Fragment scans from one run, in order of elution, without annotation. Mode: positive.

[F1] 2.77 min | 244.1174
84.0810 = 7%, 97.0285 = 20%, 100.0758 = 68%, 104.0707 = 3%, 112.0758 = 37%,
115.0866 = 3%, 116.0703 = 2%, 124.0756 = 2%, 127.0392 = 3%, 136.0760 = 7%,
140.0704 = 2%, 152.1072 = 2%, 164.0707 = 3%, 180.1022 = 3%, 196.0968 = 30%,
208.0970 = 44%, 226.1076 = 44%, 244.1163 = 100%

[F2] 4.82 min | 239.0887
167.0316 = 2%, 195.1131 = 16%, 203.0811 = 3%, 221.1281 = 2%, 239.0889 = 100%

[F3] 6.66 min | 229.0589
87.0050 = 6%, 100.1122 = 11%, 156.1390 = 7%, 214.1261 = 8%, 229.0584 = 100%

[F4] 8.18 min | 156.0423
93.0366 = 4%, 105.0732 = 38%, 130.0629 = 8%, 133.1044 = 13%, 156.0423 = 100%

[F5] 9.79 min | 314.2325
123.8962 = 16%, 205.1587 = 31%, 251.1655 = 37%, 273.1457 = 82%, 314.2321 = 100%

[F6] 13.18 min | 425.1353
90.9768 = 26%, 151.9067 = 5%, 220.9348 = 27%, 288.9228 = 10%, 425.1360 = 100%

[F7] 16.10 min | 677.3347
120.9562 = 4%, 159.9156 = 4%, 203.0529 = 100%, 208.9775 = 4%, 225.2498 = 3%,
253.1955 = 15%, 254.2036 = 15%, 255.2120 = 4%, 348.9933 = 3%, 417.4749 = 3%,
579.3654 = 74%

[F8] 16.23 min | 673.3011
142.9388 = 100%, 175.9522 = 6%, 553.3510 = 69%, 673.3003 = 45%

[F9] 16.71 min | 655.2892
91.0588 = 3%, 119.9939 = 3%, 133.9495 = 3%, 142.9386 = 100%, 257.8042 = 3%,
535.3388 = 12%, 644.5031 = 3%, 647.6919 = 4%, 655.2868 = 39%

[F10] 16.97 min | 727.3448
142.9387 = 100%, 203.0526 = 81%, 607.3937 = 9%, 727.3474 = 92%

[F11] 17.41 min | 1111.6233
81.0702 = 3%, 95.0856 = 4%, 109.1012 = 4%, 123.1167 = 7%, 195.1162 = 3%,
197.1331 = 3%, 211.1489 = 4%, 267.2111 = 6%, 269.2254 = 3%, 275.1784 = 3%,
309.2573 = 21%, 321.2564 = 3%, 335.2744 = 4%, 401.3222 = 5%, 419.3314 = 5%,
437.3419 = 16%, 517.2986 = 100%

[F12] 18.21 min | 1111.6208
81.0699 = 3%, 95.0858 = 3%, 107.0855 = 5%, 109.1016 = 2%, 123.1167 = 6%,
163.1485 = 2%, 169.1013 = 2%, 183.1171 = 2%, 267.2104 = 2%, 275.1803 = 2%,
309.2577 = 20%, 321.2592 = 3%, 401.3222 = 4%, 419.3301 = 5%, 437.3423 = 15%,
517.2986 = 100%

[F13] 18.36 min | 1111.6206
95.0857 = 2%, 123.1169 = 4%, 154.0690 = 2%, 197.1326 = 3%, 235.2381 = 2%,
289.6994 = 2%, 309.2569 = 19%, 321.2570 = 4%, 375.1921 = 2%, 419.3302 = 3%,
433.3791 = 2%, 437.3427 = 13%, 517.2980 = 100%, 842.0079 = 2%, 1080.6034 = 2%

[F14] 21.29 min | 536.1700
91.0575 = 10%, 149.0450 = 12%, 167.0557 = 27%, 223.0639 = 4%, 225.0434 = 4%,
239.0955 = 7%, 281.0509 = 11%, 283.0289 = 5%, 299.0615 = 100%, 344.9764 = 13%,
359.0298 = 9%, 415.0383 = 11%, 503.1071 = 4%

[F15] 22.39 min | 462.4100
121.0647 = 4%, 137.0597 = 1%, 138.0678 = 2%, 139.0752 = 5%, 150.0672 = 7%,
151.0752 = 2%, 152.0829 = 2%, 153.0547 = 6%, 153.0912 = 9%, 154.0949 = 2%,
163.0759 = 2%, 167.0705 = 28%, 168.0783 = 20%, 177.0909 = 1%, 181.0861 = 29%,
182.0935 = 34%, 434.4091 = 1%, 462.4069 = 100%

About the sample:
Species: Fusarium culmorum
Acquired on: Q-Exactive
Preparation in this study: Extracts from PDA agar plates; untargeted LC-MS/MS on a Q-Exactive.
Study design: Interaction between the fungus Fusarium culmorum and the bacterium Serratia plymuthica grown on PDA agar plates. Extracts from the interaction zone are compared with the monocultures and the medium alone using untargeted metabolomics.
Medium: PDA agar
Treatment: monoculture
Dataset: Fusarium - Serratia Interaction
